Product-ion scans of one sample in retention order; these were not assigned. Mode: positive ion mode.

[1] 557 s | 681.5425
s >25% | 678.525; 679.028; 679.530
m 5-25% | 680.029; 173.154; 115.110; 117.091; 677.952; 670.516
w <5% | 678.961; 678.469; 679.604; 677.448; 231.196; 175.130; 679.960; 365.136; 655.989; 658.475; 677.486; 678.845; 101.097; 619.446; 366.139; 657.001; 671.014; 463.372; 679.751; 281.722; 289.244; 670.014; 330.237

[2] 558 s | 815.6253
s >25% | 812.594; 813.096; 812.094; 813.600
m 5-25% | 814.100; 173.153
w <5% | 115.112; 811.618; 429.280; 289.236; 214.154; 231.195; 427.302; 370.268; 811.124; 804.077; 503.358; 812.270; 445.315; 804.582; 117.088; 244.181; 255.160; 387.277; 115.076; 617.435; 175.132

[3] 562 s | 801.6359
s >25% | 173.153; 175.133; 289.238; 115.111; 291.213; 117.091; 174.155; 231.196; 327.761; 269.717; 533.391
m 5-25% | 336.770; 159.144; 465.347; 241.198; 669.971; 560.441; 233.173; 270.719; 338.244; 348.307; 386.294; 797.127; 183.074; 540.421; 348.276; 531.893; 330.739; 385.767; 452.850; 598.444; 796.818; 236.182; 366.292; 618.471; 685.521

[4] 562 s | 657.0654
s >25% | 173.153; 231.193; 298.742; 269.718; 117.090; 299.242; 270.220; 233.173
m 5-25% | 289.233; 349.260; 443.842; 356.782; 327.757; 115.111; 243.180; 292.223; 385.800; 301.219; 101.094; 330.735; 510.891; 159.138; 446.304; 487.331; 175.133; 247.194; 357.782; 654.942; 116.119; 241.207; 299.734; 347.273; 415.330; 394.817; 598.940

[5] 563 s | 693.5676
s >25% | 173.154; 175.133; 685.507; 685.011; 342.289; 560.449; 176.149; 115.113; 292.216; 481.859; 691.450; 529.678; 605.737; 189.152; 523.842; 659.981; 690.471; 427.295; 545.419; 599.047; 686.013; 107.964

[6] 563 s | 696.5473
s >25% | 693.527; 694.029; 694.531
m 5-25% | 695.037; 173.154; 686.021; 175.131; 693.008; 685.511; 231.192; 115.110; 234.179; 147.051; 291.209; 366.284; 376.927; 233.180; 356.788; 554.417; 687.042; 444.348; 473.005; 131.088; 336.761; 337.102; 429.290; 457.099; 282.046; 565.766; 677.482; 485.342

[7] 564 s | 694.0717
s >25% | 115.111; 173.153; 269.719; 685.018; 233.173; 231.197; 311.216; 686.526; 686.024; 691.479; 157.120; 685.518
m 5-25% | 117.088; 528.767; 669.284; 687.503; 669.839; 309.247; 683.638; 234.178; 327.763; 330.305; 443.846; 691.518

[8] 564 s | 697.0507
s >25% | 694.031; 693.530; 694.532
m 5-25% | 695.032; 685.519; 695.539; 173.152; 117.090; 299.243; 685.023; 686.012; 694.847
w <5% | 687.980; 115.079; 447.296; 269.883; 298.738; 328.263; 347.284; 115.109; 269.721; 360.856; 157.128; 432.295; 687.490; 693.613; 694.109

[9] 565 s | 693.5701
s >25% | 173.154; 685.015; 685.520; 115.112; 231.196; 117.090; 687.499; 686.019; 269.719
m 5-25% | 233.171; 175.133; 328.264; 687.984; 357.784; 299.244; 688.485; 299.746; 311.211; 347.279; 371.236; 686.517; 692.024; 174.156; 414.830; 429.274

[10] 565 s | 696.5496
s >25% | 693.532; 694.034; 694.537
m 5-25% | 695.032; 685.517; 173.153; 685.018; 117.091; 233.174; 115.111; 269.717
w <5% | 686.021; 231.194; 175.132; 298.742; 693.397; 327.759; 687.013; 687.997; 174.156; 693.697; 687.490; 232.196; 356.792; 369.262; 561.402; 371.238; 427.305; 679.459; 694.473

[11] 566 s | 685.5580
s >25% | 682.514; 231.196; 117.091; 173.151; 683.508; 115.110; 683.830; 233.177; 683.172; 356.786; 327.760; 301.220; 299.740; 350.210; 680.456; 234.179; 291.220
m 5-25% | 502.394; 676.862; 289.238; 298.741; 464.903; 679.482; 243.176; 366.285; 203.164; 270.216; 676.195; 676.143; 174.167; 250.215; 340.225; 400.256; 501.904

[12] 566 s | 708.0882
s >25% | 365.138; 706.472; 173.153; 704.503; 283.262; 705.006; 115.110; 551.326; 227.201; 366.142; 706.200; 338.109; 706.153; 702.507; 117.090; 231.197; 607.400; 405.331; 454.316; 272.702; 334.067; 706.016; 321.256; 329.165; 539.826; 677.120; 686.043; 704.860; 216.924; 614.385; 626.787; 700.522; 705.700; 521.383; 705.494
m 5-25% | 699.531

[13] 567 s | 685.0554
s >25% | 173.153; 115.112; 231.197; 175.133; 233.174; 117.090; 269.721
m 5-25% | 174.158; 682.182; 298.740; 371.236; 683.488; 307.743; 347.284; 405.325; 214.155; 243.172; 272.195; 328.262; 385.792; 327.762; 452.846; 683.177; 681.848; 415.332; 234.173; 289.238; 356.782; 677.840; 682.844; 384.308; 554.437; 250.200; 386.306; 290.247

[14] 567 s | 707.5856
s >25% | 704.495; 703.993; 704.985; 365.135; 705.518; 115.112; 699.536; 117.092; 173.153; 175.133; 699.021
m 5-25% | 706.006; 92.078; 663.075; 704.284; 226.946; 227.197; 289.233; 388.894; 705.820; 385.814; 487.312; 699.159; 699.638; 704.609; 284.801; 616.535

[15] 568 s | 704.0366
s >25% | 365.138; 700.496; 699.984; 700.995; 173.152; 115.111; 685.004; 283.261; 117.090; 699.475
m 5-25% | 369.788; 116.075; 277.192; 489.258; 685.516; 131.072; 285.848; 400.824; 447.868; 599.446; 701.190; 281.252; 285.005; 669.985; 695.984; 696.486; 107.967; 135.100; 259.990; 366.145

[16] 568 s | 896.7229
s >25% | 117.091; 115.110; 175.135; 233.177; 814.560; 812.099; 173.150; 813.094; 231.193; 698.993; 815.543; 455.783; 232.183; 477.253; 185.132; 545.373; 744.834; 788.707; 815.058; 261.004; 813.695; 393.845; 257.241; 289.243; 371.245; 511.858; 734.507; 804.943; 812.598; 454.758; 677.429; 815.594
m 5-25% | 698.491

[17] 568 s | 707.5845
s >25% | 704.499; 704.997; 365.136; 703.998; 705.490; 699.037; 115.109
m 5-25% | 117.092; 233.175; 173.153; 699.517; 231.195; 281.251; 553.949; 536.751; 687.135; 115.077; 174.159; 444.801; 176.138; 384.764; 698.486; 355.850; 369.793; 376.980; 611.224; 705.642

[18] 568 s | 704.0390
s >25% | 699.997; 700.495; 173.152; 115.111; 365.135; 175.131
m 5-25% | 699.479; 701.009; 701.532; 101.097; 222.152; 366.143; 231.189; 283.734; 496.922; 538.947; 695.454; 702.529; 190.906; 284.244; 692.550; 117.092; 503.346; 701.663; 701.816; 480.315; 697.162; 700.535

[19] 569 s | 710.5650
s >25% | 707.545; 708.047; 708.548
m 5-25% | 709.048; 365.135; 707.471; 706.976; 117.096; 366.137; 685.506
w <5% | 115.109; 699.543; 174.153; 706.479; 173.150; 347.280; 707.978; 708.203; 231.192; 496.248; 233.176; 707.367; 313.262; 341.769; 299.245; 458.852; 108.082; 259.244; 266.181; 321.747; 463.369; 706.638; 707.705; 708.797; 351.784; 514.839

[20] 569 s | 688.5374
s >25% | 685.015; 173.153; 685.517; 269.717; 115.111; 117.090; 231.193; 686.020
m 5-25% | 175.133; 233.174; 298.738; 289.236; 686.516; 115.075; 299.242; 301.220; 234.177; 272.699; 336.766; 272.192; 328.263; 243.175; 159.139; 214.155; 429.278; 118.095; 423.326; 174.156; 359.264; 327.766; 389.255; 233.201; 291.218; 445.319; 686.843; 99.081

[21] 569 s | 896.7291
s >25% | 173.153; 698.486; 233.174; 231.196; 117.091; 814.566; 299.231; 369.265; 812.603; 115.113; 241.155; 298.736; 888.637; 467.813; 895.068; 369.796; 291.220; 858.545; 349.245; 398.895; 815.072; 133.090; 175.132; 177.113; 365.158; 498.408; 697.470; 815.573; 890.280; 854.608; 174.158; 698.985
m 5-25% | 888.167; 893.140; 809.974

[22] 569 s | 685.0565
s >25% | 173.153; 115.111; 231.194; 269.718; 233.173; 117.090; 327.760; 298.740
m 5-25% | 299.241; 270.221; 175.133; 214.154; 289.238; 301.217; 347.277; 356.779; 243.177; 272.195; 386.304; 241.199; 174.158; 414.821; 290.236; 405.320; 328.261; 385.805; 676.503; 677.811; 330.238; 331.237; 682.173; 349.257; 447.298; 291.213; 359.258; 681.856

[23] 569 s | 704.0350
s >25% | 700.494; 699.988; 115.110; 173.153; 700.993; 365.138; 699.045; 117.092; 698.990; 695.471; 175.133; 233.177
m 5-25% | 231.196; 695.974; 350.782; 701.496; 97.105; 298.730; 659.153; 387.229; 560.374; 174.161; 686.015

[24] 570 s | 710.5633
s >25% | 708.047; 707.545; 708.550
m 5-25% | 709.051; 706.973; 707.476; 117.091; 706.473; 115.112; 707.986; 699.535
w <5% | 173.153; 365.133; 347.282; 227.201; 699.029; 231.197; 366.137; 685.521; 233.180; 481.976; 115.072; 458.771; 708.677; 367.133; 614.256; 663.571; 707.220; 702.484; 703.076; 638.487

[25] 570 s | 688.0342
s >25% | 685.021; 685.522; 173.154; 686.023; 231.196; 269.720
m 5-25% | 115.112; 233.175; 686.523; 327.762; 117.091; 289.238; 232.200; 270.223; 347.280; 298.740; 330.240; 175.133; 301.217; 272.201; 405.321; 291.218; 241.198; 349.260; 243.178; 185.136; 385.803; 249.207; 250.197; 299.238; 357.287; 443.848
w <5% | 272.697; 116.113; 176.140; 386.302

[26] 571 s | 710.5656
s >25% | 707.549; 708.050; 708.553
m 5-25% | 709.053; 707.476; 706.979
w <5% | 699.536; 173.153; 115.110; 117.089; 174.157; 233.173; 365.139; 706.480; 707.978; 708.491; 107.963; 366.144; 231.198; 428.859; 685.525; 708.154; 699.038; 177.087; 700.044; 708.213; 685.018; 115.073; 681.417; 701.502; 134.117; 272.706; 604.442; 706.360; 706.413

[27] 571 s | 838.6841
s >25% | 698.992; 231.195; 173.151; 115.118; 698.492; 675.477; 714.558; 836.964; 699.040; 117.093; 156.112; 282.955; 341.205; 369.787; 560.667; 699.991; 309.289; 369.272; 835.095; 836.595; 837.107; 437.278; 509.715; 267.872; 271.217; 416.795; 669.465; 669.656; 677.726; 829.890; 621.422

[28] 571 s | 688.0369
s >25% | 685.017; 685.519; 173.153; 686.022; 115.112; 231.195
m 5-25% | 298.740; 269.718; 686.515; 117.090; 289.235; 233.175; 327.762; 272.201; 347.281; 175.133; 356.783; 299.242; 330.237; 243.175; 301.217; 174.156; 241.198; 232.197; 328.261; 270.221; 463.359
w <5% | 214.156; 359.259; 385.800; 357.283; 349.256; 249.204; 203.168; 386.303; 301.717

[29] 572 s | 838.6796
s >25% | 173.153; 115.110; 174.155; 407.300; 795.550; 699.498; 699.005; 749.448
m 5-25% | 115.076; 356.777; 233.169; 311.225; 351.203; 514.650; 835.616; 117.091; 383.778; 419.257; 505.848; 835.570; 119.093; 534.393; 720.516; 835.434; 116.088; 175.132; 356.961; 365.159; 700.463

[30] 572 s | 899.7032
s >25% | 896.676; 897.176; 897.688; 898.179; 173.152; 231.197
m 5-25% | 698.481; 698.991; 540.407; 233.179; 115.114; 815.579; 117.091; 311.222; 175.135; 287.815; 896.798; 232.191; 817.451; 875.283; 163.124; 173.117; 817.917; 895.898; 324.961; 367.263; 601.407; 815.073; 212.137; 336.921; 808.947; 430.284; 697.704; 699.490; 774.954; 810.463

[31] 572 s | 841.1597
s >25% | 839.136; 838.635; 839.632
m 5-25% | 115.111; 173.153; 234.180; 108.090; 233.180; 338.119; 699.493; 660.466; 698.980; 117.090; 258.173; 290.238; 654.497; 141.114; 537.264; 815.066; 203.159; 437.764; 837.778; 837.957; 279.109; 289.239; 348.303; 488.858; 513.839; 369.785; 371.242; 678.450; 702.654; 822.404; 838.123; 839.563; 831.454

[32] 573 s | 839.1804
s >25% | 231.195; 233.174; 115.112; 173.154; 698.980; 117.090; 175.132; 108.084; 174.157; 298.740; 698.481; 705.459; 836.379; 617.986; 675.810; 115.028; 215.173; 323.700; 533.408; 837.178; 255.146; 707.483; 832.972; 833.064; 350.261; 443.296; 499.771; 630.439; 836.938; 837.106; 250.899

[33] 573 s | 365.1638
s >25% | 151.097; 147.007; 158.961

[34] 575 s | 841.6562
s >25% | 838.634; 839.136; 839.639; 840.141
m 5-25% | 173.153; 115.112; 117.090; 233.177; 231.196; 298.741; 348.288; 175.134; 619.451; 115.075; 176.135
w <5% | 308.251; 289.239; 838.820; 561.400; 837.979; 830.127; 232.201; 779.859; 822.569; 838.522; 327.770; 801.213; 831.483; 838.974; 159.139; 243.169; 838.025; 99.080; 832.056

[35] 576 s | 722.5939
s >25% | 173.153; 175.130; 115.112; 192.947; 714.541; 719.530; 299.950; 685.012; 269.713; 270.219; 174.158; 718.520; 313.221; 557.437
m 5-25% | 107.965; 159.137; 187.096; 389.211; 552.673; 715.530; 718.559; 720.026; 293.909; 659.328; 703.208; 717.089; 717.840; 349.845; 447.279; 720.650

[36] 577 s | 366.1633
s >25% | 243.098; 184.165; 256.082; 319.210; 347.114; 242.869

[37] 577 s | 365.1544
s >25% | 226.946; 129.987; 151.097; 236.981; 105.033; 190.901; 158.959; 243.099

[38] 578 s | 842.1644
s >25% | 839.137; 838.635; 839.640; 840.141
m 5-25% | 173.153; 840.638; 115.111; 117.090; 231.194; 175.133
w <5% | 233.175; 289.235; 327.759; 233.205; 328.256; 241.201; 830.126; 174.153; 250.214; 270.221; 834.682; 838.553; 840.032; 839.333; 388.266; 839.056; 176.136; 234.183; 485.344; 839.003; 101.094; 561.390

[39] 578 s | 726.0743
s >25% | 723.052; 723.555; 722.552
m 5-25% | 724.058; 173.153; 117.090; 724.555; 115.111; 715.047
w <5% | 716.515; 231.195; 298.740; 679.455; 385.794; 313.199; 717.018; 174.154; 175.138; 714.030; 714.540; 545.373; 115.075; 255.156; 717.533; 234.181; 720.523

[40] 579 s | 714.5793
s >25% | 231.196; 173.152; 117.091; 289.234; 273.201; 269.721; 298.738; 385.811; 681.498; 394.799; 356.785; 511.390; 599.675; 283.956; 350.191; 472.866; 159.137; 415.330; 711.043; 233.168; 250.201; 292.209; 413.291; 139.919; 211.139; 301.225; 563.145; 105.130; 234.181; 270.222; 272.188; 327.759; 330.235; 377.200; 703.550

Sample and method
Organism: Homo sapiens
Mass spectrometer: maXis
Preparation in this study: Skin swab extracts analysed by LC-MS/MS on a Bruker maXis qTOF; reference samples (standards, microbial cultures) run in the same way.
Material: skin swab
Title: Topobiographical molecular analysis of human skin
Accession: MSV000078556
